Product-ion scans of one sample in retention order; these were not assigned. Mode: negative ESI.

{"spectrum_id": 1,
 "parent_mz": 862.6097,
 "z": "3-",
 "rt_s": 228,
 "ms2": [
  {"mz": 215.354, "intensity": 21},
  {"mz": 215.380, "intensity": 100},
  {"mz": 236.078, "intensity": 9},
  {"mz": 255.202, "intensity": 11},
  {"mz": 302.264, "intensity": 10},
  {"mz": 484.388, "intensity": 11},
  {"mz": 1522.541, "intensity": 10},
  {"mz": 1522.982, "intensity": 13},
  {"mz": 2370.754, "intensity": 13}
]}

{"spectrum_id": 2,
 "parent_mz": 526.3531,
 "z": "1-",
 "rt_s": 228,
 "ms2": [
  {"mz": 60.926, "intensity": 15},
  {"mz": 78.958, "intensity": 25},
  {"mz": 125.873, "intensity": 55},
  {"mz": 126.880, "intensity": 44},
  {"mz": 141.868, "intensity": 11},
  {"mz": 157.862, "intensity": 16},
  {"mz": 168.043, "intensity": 11},
  {"mz": 223.839, "intensity": 13},
  {"mz": 453.106, "intensity": 100},
  {"mz": 466.331, "intensity": 69}
]}

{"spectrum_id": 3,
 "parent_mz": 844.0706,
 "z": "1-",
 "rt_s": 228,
 "ms2": [
  {"mz": 60.923, "intensity": 71},
  {"mz": 106.100, "intensity": 27},
  {"mz": 116.928, "intensity": 30},
  {"mz": 228.009, "intensity": 29},
  {"mz": 293.207, "intensity": 28},
  {"mz": 301.703, "intensity": 100},
  {"mz": 701.761, "intensity": 46},
  {"mz": 844.082, "intensity": 58}
]}

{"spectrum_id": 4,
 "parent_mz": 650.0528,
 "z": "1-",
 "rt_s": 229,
 "ms2": [
  {"mz": 60.901, "intensity": 6},
  {"mz": 213.014, "intensity": 19},
  {"mz": 215.096, "intensity": 32},
  {"mz": 215.122, "intensity": 6},
  {"mz": 348.019, "intensity": 4},
  {"mz": 360.079, "intensity": 3},
  {"mz": 367.026, "intensity": 3},
  {"mz": 435.024, "intensity": 10},
  {"mz": 436.025, "intensity": 9},
  {"mz": 650.051, "intensity": 100}
]}

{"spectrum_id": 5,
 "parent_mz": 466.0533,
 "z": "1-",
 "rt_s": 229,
 "ms2": [
  {"mz": 78.958, "intensity": 68},
  {"mz": 162.839, "intensity": 7},
  {"mz": 164.836, "intensity": 100},
  {"mz": 168.043, "intensity": 26},
  {"mz": 196.038, "intensity": 3},
  {"mz": 224.070, "intensity": 2},
  {"mz": 269.249, "intensity": 27},
  {"mz": 377.247, "intensity": 19},
  {"mz": 395.257, "intensity": 3},
  {"mz": 466.055, "intensity": 23}
]}

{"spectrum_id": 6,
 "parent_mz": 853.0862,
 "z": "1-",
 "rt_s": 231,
 "ms2": [
  {"mz": 213.015, "intensity": 24},
  {"mz": 215.881, "intensity": 17},
  {"mz": 215.908, "intensity": 69},
  {"mz": 241.192, "intensity": 7},
  {"mz": 278.132, "intensity": 8},
  {"mz": 853.085, "intensity": 100}
]}

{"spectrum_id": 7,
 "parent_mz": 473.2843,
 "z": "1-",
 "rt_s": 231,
 "ms2": [
  {"mz": 60.926, "intensity": 3},
  {"mz": 125.872, "intensity": 5},
  {"mz": 127.869, "intensity": 4},
  {"mz": 157.862, "intensity": 2},
  {"mz": 159.860, "intensity": 1},
  {"mz": 205.160, "intensity": 5},
  {"mz": 304.932, "intensity": 1},
  {"mz": 428.097, "intensity": 3},
  {"mz": 429.088, "intensity": 1},
  {"mz": 473.284, "intensity": 100}
]}

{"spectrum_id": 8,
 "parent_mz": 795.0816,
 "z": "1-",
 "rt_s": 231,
 "ms2": [
  {"mz": 60.923, "intensity": 46},
  {"mz": 213.014, "intensity": 25},
  {"mz": 249.120, "intensity": 20},
  {"mz": 301.703, "intensity": 55},
  {"mz": 459.535, "intensity": 19},
  {"mz": 547.597, "intensity": 25},
  {"mz": 684.833, "intensity": 23},
  {"mz": 701.754, "intensity": 33},
  {"mz": 756.945, "intensity": 22},
  {"mz": 795.083, "intensity": 100}
]}

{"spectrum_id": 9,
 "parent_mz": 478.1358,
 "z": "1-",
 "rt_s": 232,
 "ms2": [
  {"mz": 60.926, "intensity": 2},
  {"mz": 125.872, "intensity": 54},
  {"mz": 126.880, "intensity": 21},
  {"mz": 141.867, "intensity": 11},
  {"mz": 155.883, "intensity": 6},
  {"mz": 157.863, "intensity": 5},
  {"mz": 168.891, "intensity": 8},
  {"mz": 281.249, "intensity": 20},
  {"mz": 405.106, "intensity": 100},
  {"mz": 478.136, "intensity": 4}
]}

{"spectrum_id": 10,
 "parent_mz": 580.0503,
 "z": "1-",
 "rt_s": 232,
 "ms2": [
  {"mz": 295.264, "intensity": 4},
  {"mz": 301.700, "intensity": 1},
  {"mz": 347.030, "intensity": 1},
  {"mz": 367.036, "intensity": 9},
  {"mz": 472.038, "intensity": 1},
  {"mz": 491.046, "intensity": 2},
  {"mz": 535.547, "intensity": 1},
  {"mz": 559.038, "intensity": 1},
  {"mz": 560.042, "intensity": 2},
  {"mz": 580.050, "intensity": 100}
]}

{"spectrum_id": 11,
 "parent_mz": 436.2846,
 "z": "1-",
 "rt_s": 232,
 "ms2": [
  {"mz": 78.958, "intensity": 77},
  {"mz": 99.924, "intensity": 8},
  {"mz": 140.011, "intensity": 53},
  {"mz": 152.995, "intensity": 9},
  {"mz": 158.846, "intensity": 78},
  {"mz": 196.038, "intensity": 75},
  {"mz": 215.892, "intensity": 10},
  {"mz": 215.918, "intensity": 12},
  {"mz": 239.238, "intensity": 48},
  {"mz": 436.284, "intensity": 100}
]}

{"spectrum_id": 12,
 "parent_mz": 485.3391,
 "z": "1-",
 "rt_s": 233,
 "ms2": [
  {"mz": 60.931, "intensity": 2},
  {"mz": 78.958, "intensity": 4},
  {"mz": 96.959, "intensity": 4},
  {"mz": 140.012, "intensity": 3},
  {"mz": 196.038, "intensity": 9},
  {"mz": 214.049, "intensity": 1},
  {"mz": 215.015, "intensity": 5},
  {"mz": 215.042, "intensity": 8},
  {"mz": 288.293, "intensity": 100},
  {"mz": 464.986, "intensity": 1}
]}

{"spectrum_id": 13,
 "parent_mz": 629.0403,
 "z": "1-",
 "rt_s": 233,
 "ms2": [
  {"mz": 217.758, "intensity": 7},
  {"mz": 304.150, "intensity": 1},
  {"mz": 481.000, "intensity": 1},
  {"mz": 541.039, "intensity": 1},
  {"mz": 569.439, "intensity": 1},
  {"mz": 609.032, "intensity": 2},
  {"mz": 629.040, "intensity": 100}
]}

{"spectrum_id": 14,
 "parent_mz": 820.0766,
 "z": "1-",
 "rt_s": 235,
 "ms2": [
  {"mz": 60.927, "intensity": 19},
  {"mz": 138.101, "intensity": 9},
  {"mz": 185.935, "intensity": 9},
  {"mz": 301.707, "intensity": 15},
  {"mz": 526.536, "intensity": 9},
  {"mz": 701.578, "intensity": 12},
  {"mz": 701.700, "intensity": 14},
  {"mz": 820.077, "intensity": 100}
]}

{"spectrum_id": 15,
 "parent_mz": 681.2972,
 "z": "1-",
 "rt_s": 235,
 "ms2": [
  {"mz": 78.958, "intensity": 75},
  {"mz": 126.881, "intensity": 19},
  {"mz": 143.011, "intensity": 42},
  {"mz": 213.015, "intensity": 67},
  {"mz": 403.089, "intensity": 29},
  {"mz": 404.096, "intensity": 14},
  {"mz": 452.039, "intensity": 67},
  {"mz": 453.035, "intensity": 100},
  {"mz": 653.298, "intensity": 13},
  {"mz": 681.302, "intensity": 45}
]}

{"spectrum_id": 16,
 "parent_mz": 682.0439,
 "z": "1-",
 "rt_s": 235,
 "ms2": [
  {"mz": 78.958, "intensity": 25},
  {"mz": 128.878, "intensity": 6},
  {"mz": 143.011, "intensity": 25},
  {"mz": 213.014, "intensity": 41},
  {"mz": 215.190, "intensity": 14},
  {"mz": 215.216, "intensity": 41},
  {"mz": 405.088, "intensity": 19},
  {"mz": 453.034, "intensity": 100},
  {"mz": 650.058, "intensity": 10},
  {"mz": 682.044, "intensity": 47}
]}

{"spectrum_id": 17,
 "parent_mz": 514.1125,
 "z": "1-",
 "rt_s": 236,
 "ms2": [
  {"mz": 125.872, "intensity": 38},
  {"mz": 126.881, "intensity": 13},
  {"mz": 155.884, "intensity": 9},
  {"mz": 157.863, "intensity": 9},
  {"mz": 168.891, "intensity": 6},
  {"mz": 216.177, "intensity": 30},
  {"mz": 288.293, "intensity": 19},
  {"mz": 289.297, "intensity": 6},
  {"mz": 405.106, "intensity": 100},
  {"mz": 478.134, "intensity": 10}
]}

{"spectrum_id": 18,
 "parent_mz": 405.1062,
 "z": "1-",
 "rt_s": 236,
 "ms2": [
  {"mz": 125.872, "intensity": 25},
  {"mz": 126.880, "intensity": 68},
  {"mz": 127.870, "intensity": 5},
  {"mz": 128.877, "intensity": 11},
  {"mz": 157.863, "intensity": 5},
  {"mz": 215.833, "intensity": 7},
  {"mz": 269.250, "intensity": 2},
  {"mz": 279.234, "intensity": 3},
  {"mz": 385.007, "intensity": 4},
  {"mz": 405.106, "intensity": 100}
]}

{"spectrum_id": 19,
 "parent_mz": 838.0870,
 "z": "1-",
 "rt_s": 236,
 "ms2": [
  {"mz": 60.923, "intensity": 57},
  {"mz": 95.961, "intensity": 23},
  {"mz": 135.914, "intensity": 21},
  {"mz": 269.868, "intensity": 19},
  {"mz": 316.104, "intensity": 24},
  {"mz": 838.084, "intensity": 100}
]}

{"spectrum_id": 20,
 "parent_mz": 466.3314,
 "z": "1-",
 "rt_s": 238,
 "ms2": [
  {"mz": 78.958, "intensity": 97},
  {"mz": 125.872, "intensity": 2},
  {"mz": 140.011, "intensity": 4},
  {"mz": 164.836, "intensity": 9},
  {"mz": 168.043, "intensity": 36},
  {"mz": 196.038, "intensity": 10},
  {"mz": 269.249, "intensity": 93},
  {"mz": 377.247, "intensity": 26},
  {"mz": 395.260, "intensity": 4},
  {"mz": 466.333, "intensity": 100}
]}

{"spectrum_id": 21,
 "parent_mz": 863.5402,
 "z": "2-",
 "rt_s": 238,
 "ms2": [
  {"mz": 141.194, "intensity": 32},
  {"mz": 218.977, "intensity": 49},
  {"mz": 219.002, "intensity": 83},
  {"mz": 223.121, "intensity": 28},
  {"mz": 257.561, "intensity": 29},
  {"mz": 372.365, "intensity": 27},
  {"mz": 435.017, "intensity": 100},
  {"mz": 634.976, "intensity": 35},
  {"mz": 650.051, "intensity": 38}
]}

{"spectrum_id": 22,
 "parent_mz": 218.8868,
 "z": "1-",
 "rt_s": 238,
 "ms2": [
  {"mz": 125.872, "intensity": 6},
  {"mz": 129.866, "intensity": 6},
  {"mz": 160.842, "intensity": 100},
  {"mz": 170.987, "intensity": 6},
  {"mz": 174.990, "intensity": 21},
  {"mz": 178.992, "intensity": 13},
  {"mz": 190.991, "intensity": 8},
  {"mz": 198.981, "intensity": 9},
  {"mz": 198.999, "intensity": 19},
  {"mz": 201.834, "intensity": 10}
]}

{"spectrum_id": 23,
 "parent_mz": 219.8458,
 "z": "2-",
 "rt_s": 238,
 "ms2": [
  {"mz": 125.873, "intensity": 1},
  {"mz": 129.866, "intensity": 2},
  {"mz": 159.893, "intensity": 1},
  {"mz": 160.842, "intensity": 38},
  {"mz": 161.857, "intensity": 1},
  {"mz": 184.876, "intensity": 1},
  {"mz": 201.835, "intensity": 3},
  {"mz": 201.879, "intensity": 1},
  {"mz": 202.886, "intensity": 1},
  {"mz": 219.845, "intensity": 100}
]}

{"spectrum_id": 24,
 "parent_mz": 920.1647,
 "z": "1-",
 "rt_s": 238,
 "ms2": [
  {"mz": 126.973, "intensity": 47},
  {"mz": 237.210, "intensity": 58},
  {"mz": 702.371, "intensity": 59},
  {"mz": 702.492, "intensity": 82},
  {"mz": 920.156, "intensity": 100}
]}

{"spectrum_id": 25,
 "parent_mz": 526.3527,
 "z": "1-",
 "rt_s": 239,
 "ms2": [
  {"mz": 60.928, "intensity": 12},
  {"mz": 78.958, "intensity": 50},
  {"mz": 125.872, "intensity": 50},
  {"mz": 126.880, "intensity": 24},
  {"mz": 141.868, "intensity": 8},
  {"mz": 157.863, "intensity": 12},
  {"mz": 168.043, "intensity": 20},
  {"mz": 377.247, "intensity": 19},
  {"mz": 453.107, "intensity": 65},
  {"mz": 466.332, "intensity": 100}
]}

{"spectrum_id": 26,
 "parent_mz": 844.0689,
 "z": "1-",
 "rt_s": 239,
 "ms2": [
  {"mz": 105.942, "intensity": 21},
  {"mz": 169.039, "intensity": 18},
  {"mz": 173.092, "intensity": 19},
  {"mz": 219.083, "intensity": 100},
  {"mz": 334.918, "intensity": 21}
]}

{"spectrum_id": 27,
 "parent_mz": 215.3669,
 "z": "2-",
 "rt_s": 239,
 "ms2": [
  {"mz": 125.872, "intensity": 100},
  {"mz": 126.880, "intensity": 5},
  {"mz": 128.995, "intensity": 3},
  {"mz": 157.863, "intensity": 28},
  {"mz": 166.993, "intensity": 5},
  {"mz": 170.870, "intensity": 4},
  {"mz": 182.859, "intensity": 9},
  {"mz": 194.987, "intensity": 9},
  {"mz": 197.118, "intensity": 3},
  {"mz": 219.071, "intensity": 3}
]}

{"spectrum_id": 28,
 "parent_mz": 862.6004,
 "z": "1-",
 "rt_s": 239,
 "ms2": [
  {"mz": 82.982, "intensity": 23},
  {"mz": 99.909, "intensity": 24},
  {"mz": 107.928, "intensity": 23},
  {"mz": 172.848, "intensity": 22},
  {"mz": 213.015, "intensity": 51},
  {"mz": 219.074, "intensity": 100}
]}

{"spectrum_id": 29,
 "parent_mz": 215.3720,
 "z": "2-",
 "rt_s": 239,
 "ms2": [
  {"mz": 125.872, "intensity": 100},
  {"mz": 126.880, "intensity": 9},
  {"mz": 128.995, "intensity": 3},
  {"mz": 153.128, "intensity": 3},
  {"mz": 157.863, "intensity": 32},
  {"mz": 166.993, "intensity": 7},
  {"mz": 170.870, "intensity": 3},
  {"mz": 182.859, "intensity": 12},
  {"mz": 194.988, "intensity": 12},
  {"mz": 219.061, "intensity": 4}
]}

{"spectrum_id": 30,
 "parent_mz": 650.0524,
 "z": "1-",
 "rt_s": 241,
 "ms2": [
  {"mz": 213.014, "intensity": 20},
  {"mz": 216.006, "intensity": 15},
  {"mz": 216.033, "intensity": 19},
  {"mz": 328.012, "intensity": 3},
  {"mz": 347.019, "intensity": 3},
  {"mz": 387.026, "intensity": 4},
  {"mz": 420.790, "intensity": 3},
  {"mz": 435.023, "intensity": 12},
  {"mz": 436.027, "intensity": 9},
  {"mz": 650.050, "intensity": 100}
]}

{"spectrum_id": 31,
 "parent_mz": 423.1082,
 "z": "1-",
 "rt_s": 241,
 "ms2": [
  {"mz": 144.871, "intensity": 6},
  {"mz": 145.891, "intensity": 3},
  {"mz": 146.898, "intensity": 2},
  {"mz": 152.995, "intensity": 6},
  {"mz": 161.893, "intensity": 7},
  {"mz": 162.893, "intensity": 100},
  {"mz": 277.217, "intensity": 3},
  {"mz": 382.996, "intensity": 3},
  {"mz": 402.986, "intensity": 5},
  {"mz": 423.108, "intensity": 57}
]}

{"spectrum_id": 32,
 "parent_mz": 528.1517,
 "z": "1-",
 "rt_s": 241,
 "ms2": [
  {"mz": 125.873, "intensity": 56},
  {"mz": 126.880, "intensity": 32},
  {"mz": 127.869, "intensity": 12},
  {"mz": 128.877, "intensity": 5},
  {"mz": 141.867, "intensity": 12},
  {"mz": 155.883, "intensity": 8},
  {"mz": 157.863, "intensity": 13},
  {"mz": 168.891, "intensity": 7},
  {"mz": 455.121, "intensity": 100},
  {"mz": 467.336, "intensity": 5}
]}

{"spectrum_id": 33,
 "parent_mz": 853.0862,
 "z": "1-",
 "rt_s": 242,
 "ms2": [
  {"mz": 213.013, "intensity": 16},
  {"mz": 310.173, "intensity": 7},
  {"mz": 415.275, "intensity": 8},
  {"mz": 584.321, "intensity": 7},
  {"mz": 853.091, "intensity": 100}
]}

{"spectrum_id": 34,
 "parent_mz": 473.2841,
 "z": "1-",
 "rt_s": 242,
 "ms2": [
  {"mz": 95.954, "intensity": 1},
  {"mz": 125.872, "intensity": 1},
  {"mz": 127.870, "intensity": 1},
  {"mz": 160.841, "intensity": 1},
  {"mz": 205.160, "intensity": 4},
  {"mz": 215.749, "intensity": 3},
  {"mz": 402.982, "intensity": 1},
  {"mz": 452.994, "intensity": 1},
  {"mz": 457.252, "intensity": 2},
  {"mz": 473.283, "intensity": 100}
]}

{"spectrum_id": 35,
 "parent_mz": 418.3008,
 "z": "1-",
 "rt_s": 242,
 "ms2": [
  {"mz": 79.956, "intensity": 4},
  {"mz": 80.964, "intensity": 1},
  {"mz": 106.980, "intensity": 3},
  {"mz": 124.007, "intensity": 3},
  {"mz": 156.894, "intensity": 5},
  {"mz": 158.893, "intensity": 7},
  {"mz": 162.838, "intensity": 1},
  {"mz": 216.049, "intensity": 9},
  {"mz": 378.986, "intensity": 1},
  {"mz": 418.300, "intensity": 100}
]}

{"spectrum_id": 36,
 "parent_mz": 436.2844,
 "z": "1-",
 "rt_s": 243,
 "ms2": [
  {"mz": 78.958, "intensity": 92},
  {"mz": 122.000, "intensity": 4},
  {"mz": 140.011, "intensity": 62},
  {"mz": 152.995, "intensity": 7},
  {"mz": 158.846, "intensity": 41},
  {"mz": 196.018, "intensity": 4},
  {"mz": 196.038, "intensity": 74},
  {"mz": 239.238, "intensity": 58},
  {"mz": 375.231, "intensity": 8},
  {"mz": 436.284, "intensity": 100}
]}

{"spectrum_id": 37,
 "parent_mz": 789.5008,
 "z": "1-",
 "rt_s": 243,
 "ms2": [
  {"mz": 96.959, "intensity": 7},
  {"mz": 143.151, "intensity": 5},
  {"mz": 275.202, "intensity": 100},
  {"mz": 371.819, "intensity": 5},
  {"mz": 372.025, "intensity": 4},
  {"mz": 399.117, "intensity": 4},
  {"mz": 488.163, "intensity": 5},
  {"mz": 513.289, "intensity": 19},
  {"mz": 789.499, "intensity": 85}
]}

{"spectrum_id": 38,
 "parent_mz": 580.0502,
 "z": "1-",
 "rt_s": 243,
 "ms2": [
  {"mz": 132.171, "intensity": 1},
  {"mz": 211.994, "intensity": 1},
  {"mz": 295.264, "intensity": 3},
  {"mz": 367.036, "intensity": 8},
  {"mz": 381.663, "intensity": 1},
  {"mz": 491.049, "intensity": 1},
  {"mz": 511.050, "intensity": 1},
  {"mz": 559.035, "intensity": 1},
  {"mz": 560.042, "intensity": 2},
  {"mz": 580.050, "intensity": 100}
]}

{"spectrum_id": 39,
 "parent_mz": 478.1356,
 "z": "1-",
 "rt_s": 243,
 "ms2": [
  {"mz": 78.958, "intensity": 4},
  {"mz": 125.873, "intensity": 48},
  {"mz": 126.880, "intensity": 26},
  {"mz": 141.868, "intensity": 6},
  {"mz": 155.884, "intensity": 5},
  {"mz": 157.863, "intensity": 13},
  {"mz": 168.891, "intensity": 6},
  {"mz": 196.038, "intensity": 3},
  {"mz": 281.249, "intensity": 35},
  {"mz": 405.106, "intensity": 100}
]}

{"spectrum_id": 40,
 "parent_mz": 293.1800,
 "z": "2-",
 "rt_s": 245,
 "ms2": [
  {"mz": 60.863, "intensity": 1},
  {"mz": 60.866, "intensity": 1},
  {"mz": 96.959, "intensity": 54},
  {"mz": 215.201, "intensity": 2},
  {"mz": 215.228, "intensity": 5},
  {"mz": 233.002, "intensity": 1},
  {"mz": 244.983, "intensity": 1},
  {"mz": 252.990, "intensity": 2},
  {"mz": 272.997, "intensity": 2},
  {"mz": 293.180, "intensity": 100}
]}

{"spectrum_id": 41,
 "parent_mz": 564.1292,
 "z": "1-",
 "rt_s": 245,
 "ms2": [
  {"mz": 60.929, "intensity": 10},
  {"mz": 60.932, "intensity": 11},
  {"mz": 125.873, "intensity": 54},
  {"mz": 126.881, "intensity": 22},
  {"mz": 141.868, "intensity": 15},
  {"mz": 155.884, "intensity": 9},
  {"mz": 157.863, "intensity": 21},
  {"mz": 215.035, "intensity": 87},
  {"mz": 301.704, "intensity": 12},
  {"mz": 455.122, "intensity": 100}
]}

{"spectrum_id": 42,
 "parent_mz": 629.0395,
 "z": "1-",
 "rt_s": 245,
 "ms2": [
  {"mz": 60.927, "intensity": 3},
  {"mz": 60.930, "intensity": 1},
  {"mz": 67.909, "intensity": 1},
  {"mz": 215.000, "intensity": 2},
  {"mz": 215.025, "intensity": 19},
  {"mz": 216.174, "intensity": 1},
  {"mz": 285.683, "intensity": 1},
  {"mz": 521.018, "intensity": 2},
  {"mz": 609.035, "intensity": 2},
  {"mz": 629.040, "intensity": 100}
]}

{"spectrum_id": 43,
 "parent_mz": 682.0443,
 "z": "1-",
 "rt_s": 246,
 "ms2": [
  {"mz": 60.925, "intensity": 7},
  {"mz": 60.928, "intensity": 6},
  {"mz": 78.958, "intensity": 7},
  {"mz": 143.011, "intensity": 17},
  {"mz": 213.014, "intensity": 35},
  {"mz": 229.007, "intensity": 4},
  {"mz": 301.707, "intensity": 9},
  {"mz": 453.034, "intensity": 100},
  {"mz": 650.056, "intensity": 8},
  {"mz": 682.044, "intensity": 42}
]}

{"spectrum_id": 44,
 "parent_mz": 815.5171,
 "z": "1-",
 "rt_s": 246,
 "ms2": [
  {"mz": 134.904, "intensity": 11},
  {"mz": 138.015, "intensity": 14},
  {"mz": 193.851, "intensity": 14},
  {"mz": 257.228, "intensity": 22},
  {"mz": 266.108, "intensity": 14},
  {"mz": 301.217, "intensity": 66},
  {"mz": 815.513, "intensity": 100}
]}

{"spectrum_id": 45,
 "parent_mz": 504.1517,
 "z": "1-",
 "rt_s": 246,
 "ms2": [
  {"mz": 60.927, "intensity": 5},
  {"mz": 125.872, "intensity": 46},
  {"mz": 126.880, "intensity": 19},
  {"mz": 127.869, "intensity": 8},
  {"mz": 141.867, "intensity": 9},
  {"mz": 155.883, "intensity": 5},
  {"mz": 157.862, "intensity": 11},
  {"mz": 168.891, "intensity": 7},
  {"mz": 307.266, "intensity": 8},
  {"mz": 431.122, "intensity": 100}
]}

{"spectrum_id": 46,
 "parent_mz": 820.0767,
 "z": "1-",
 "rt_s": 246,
 "ms2": [
  {"mz": 60.922, "intensity": 17},
  {"mz": 60.925, "intensity": 16},
  {"mz": 191.064, "intensity": 10},
  {"mz": 249.170, "intensity": 12},
  {"mz": 299.996, "intensity": 14},
  {"mz": 487.250, "intensity": 12},
  {"mz": 670.201, "intensity": 12},
  {"mz": 701.798, "intensity": 25},
  {"mz": 820.077, "intensity": 100}
]}

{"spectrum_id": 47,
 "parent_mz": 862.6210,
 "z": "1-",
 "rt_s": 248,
 "ms2": [
  {"mz": 127.066, "intensity": 9},
  {"mz": 213.015, "intensity": 20},
  {"mz": 215.245, "intensity": 100},
  {"mz": 215.271, "intensity": 26},
  {"mz": 399.064, "intensity": 8},
  {"mz": 420.474, "intensity": 8},
  {"mz": 528.043, "intensity": 10}
]}

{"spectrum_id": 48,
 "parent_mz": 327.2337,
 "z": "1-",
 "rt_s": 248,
 "ms2": [
  {"mz": 59.013, "intensity": 35},
  {"mz": 135.117, "intensity": 4},
  {"mz": 229.197, "intensity": 17},
  {"mz": 240.991, "intensity": 4},
  {"mz": 249.183, "intensity": 4},
  {"mz": 283.244, "intensity": 46},
  {"mz": 286.990, "intensity": 19},
  {"mz": 307.001, "intensity": 53},
  {"mz": 308.005, "intensity": 4},
  {"mz": 327.232, "intensity": 100}
]}

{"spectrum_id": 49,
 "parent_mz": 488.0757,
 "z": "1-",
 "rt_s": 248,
 "ms2": [
  {"mz": 73.040, "intensity": 2},
  {"mz": 125.873, "intensity": 3},
  {"mz": 126.880, "intensity": 2},
  {"mz": 160.842, "intensity": 100},
  {"mz": 259.107, "intensity": 1},
  {"mz": 453.107, "intensity": 3},
  {"mz": 488.077, "intensity": 20}
]}

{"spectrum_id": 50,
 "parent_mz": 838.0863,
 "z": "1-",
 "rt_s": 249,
 "ms2": [
  {"mz": 60.925, "intensity": 17},
  {"mz": 62.977, "intensity": 8},
  {"mz": 96.896, "intensity": 8},
  {"mz": 215.043, "intensity": 100},
  {"mz": 215.068, "intensity": 20},
  {"mz": 670.732, "intensity": 12},
  {"mz": 745.663, "intensity": 8},
  {"mz": 838.082, "intensity": 44}
]}

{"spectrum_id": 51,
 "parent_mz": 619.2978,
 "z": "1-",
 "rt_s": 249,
 "ms2": [
  {"mz": 60.920, "intensity": 7},
  {"mz": 60.929, "intensity": 5},
  {"mz": 60.932, "intensity": 6},
  {"mz": 78.958, "intensity": 53},
  {"mz": 205.160, "intensity": 9},
  {"mz": 215.018, "intensity": 19},
  {"mz": 215.054, "intensity": 30},
  {"mz": 267.115, "intensity": 19},
  {"mz": 351.173, "intensity": 52},
  {"mz": 619.297, "intensity": 100}
]}

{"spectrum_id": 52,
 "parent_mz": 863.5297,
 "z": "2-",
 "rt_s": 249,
 "ms2": [
  {"mz": 137.237, "intensity": 14},
  {"mz": 215.772, "intensity": 100},
  {"mz": 261.708, "intensity": 13},
  {"mz": 295.621, "intensity": 12},
  {"mz": 306.712, "intensity": 12},
  {"mz": 387.012, "intensity": 13},
  {"mz": 399.226, "intensity": 13},
  {"mz": 435.021, "intensity": 32}
]}

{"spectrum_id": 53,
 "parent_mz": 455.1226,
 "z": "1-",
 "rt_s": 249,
 "ms2": [
  {"mz": 125.872, "intensity": 36},
  {"mz": 126.880, "intensity": 83},
  {"mz": 127.869, "intensity": 10},
  {"mz": 128.877, "intensity": 23},
  {"mz": 139.888, "intensity": 6},
  {"mz": 157.863, "intensity": 7},
  {"mz": 183.879, "intensity": 4},
  {"mz": 215.754, "intensity": 7},
  {"mz": 215.781, "intensity": 13},
  {"mz": 455.121, "intensity": 100}
]}

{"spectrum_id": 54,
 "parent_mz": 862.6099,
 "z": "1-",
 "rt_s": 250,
 "ms2": [
  {"mz": 60.925, "intensity": 54},
  {"mz": 60.928, "intensity": 92},
  {"mz": 60.972, "intensity": 49},
  {"mz": 67.984, "intensity": 38},
  {"mz": 100.042, "intensity": 38},
  {"mz": 134.892, "intensity": 48},
  {"mz": 213.015, "intensity": 89},
  {"mz": 335.338, "intensity": 57},
  {"mz": 340.004, "intensity": 42},
  {"mz": 702.253, "intensity": 100}
]}

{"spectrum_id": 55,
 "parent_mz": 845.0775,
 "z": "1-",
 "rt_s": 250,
 "ms2": [
  {"mz": 60.801, "intensity": 8},
  {"mz": 60.804, "intensity": 16},
  {"mz": 63.943, "intensity": 9},
  {"mz": 76.224, "intensity": 7},
  {"mz": 112.811, "intensity": 7},
  {"mz": 215.513, "intensity": 100},
  {"mz": 763.820, "intensity": 11},
  {"mz": 845.069, "intensity": 16}
]}

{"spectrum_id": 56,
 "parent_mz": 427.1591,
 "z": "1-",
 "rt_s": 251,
 "ms2": [
  {"mz": 79.956, "intensity": 12},
  {"mz": 80.964, "intensity": 19},
  {"mz": 99.925, "intensity": 100},
  {"mz": 100.933, "intensity": 57},
  {"mz": 115.920, "intensity": 76},
  {"mz": 116.928, "intensity": 43},
  {"mz": 366.989, "intensity": 9},
  {"mz": 386.999, "intensity": 11},
  {"mz": 406.966, "intensity": 17},
  {"mz": 427.161, "intensity": 15}
]}

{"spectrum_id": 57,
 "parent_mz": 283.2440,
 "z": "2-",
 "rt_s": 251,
 "ms2": [
  {"mz": 60.624, "intensity": 4},
  {"mz": 214.992, "intensity": 5},
  {"mz": 216.988, "intensity": 13},
  {"mz": 217.627, "intensity": 13},
  {"mz": 217.652, "intensity": 6},
  {"mz": 222.999, "intensity": 5},
  {"mz": 234.998, "intensity": 6},
  {"mz": 242.987, "intensity": 8},
  {"mz": 262.991, "intensity": 13},
  {"mz": 283.241, "intensity": 100}
]}

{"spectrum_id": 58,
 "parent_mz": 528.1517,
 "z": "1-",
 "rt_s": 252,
 "ms2": [
  {"mz": 60.927, "intensity": 2},
  {"mz": 125.872, "intensity": 59},
  {"mz": 126.880, "intensity": 32},
  {"mz": 141.867, "intensity": 12},
  {"mz": 155.884, "intensity": 7},
  {"mz": 157.863, "intensity": 15},
  {"mz": 159.879, "intensity": 3},
  {"mz": 168.892, "intensity": 6},
  {"mz": 301.704, "intensity": 3},
  {"mz": 455.122, "intensity": 100}
]}

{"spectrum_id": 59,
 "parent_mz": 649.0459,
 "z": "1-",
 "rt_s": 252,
 "ms2": [
  {"mz": 60.926, "intensity": 3},
  {"mz": 213.015, "intensity": 3},
  {"mz": 347.012, "intensity": 2},
  {"mz": 367.019, "intensity": 2},
  {"mz": 387.024, "intensity": 2},
  {"mz": 435.023, "intensity": 20},
  {"mz": 521.020, "intensity": 1},
  {"mz": 580.050, "intensity": 2},
  {"mz": 629.039, "intensity": 5},
  {"mz": 649.046, "intensity": 100}
]}

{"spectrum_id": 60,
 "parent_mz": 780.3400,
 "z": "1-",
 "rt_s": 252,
 "ms2": [
  {"mz": 125.873, "intensity": 39},
  {"mz": 126.880, "intensity": 57},
  {"mz": 161.963, "intensity": 7},
  {"mz": 183.878, "intensity": 9},
  {"mz": 219.089, "intensity": 35},
  {"mz": 299.187, "intensity": 10},
  {"mz": 450.815, "intensity": 9},
  {"mz": 453.107, "intensity": 100},
  {"mz": 463.293, "intensity": 7},
  {"mz": 780.332, "intensity": 39}
]}

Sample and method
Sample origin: Danio rerio
Acquired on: Thermo Q Exactive HF-X Orbitrap
Sample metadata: material: muscle; genotype: tango2 mutant; time: 4 weeks; method: reversed phase C18, positive/negative switching, lipidomics; chromatography: Reversed phase; ACQUITY UPLC BEH C18 (100 x 2.1mm,1.7um)
Project: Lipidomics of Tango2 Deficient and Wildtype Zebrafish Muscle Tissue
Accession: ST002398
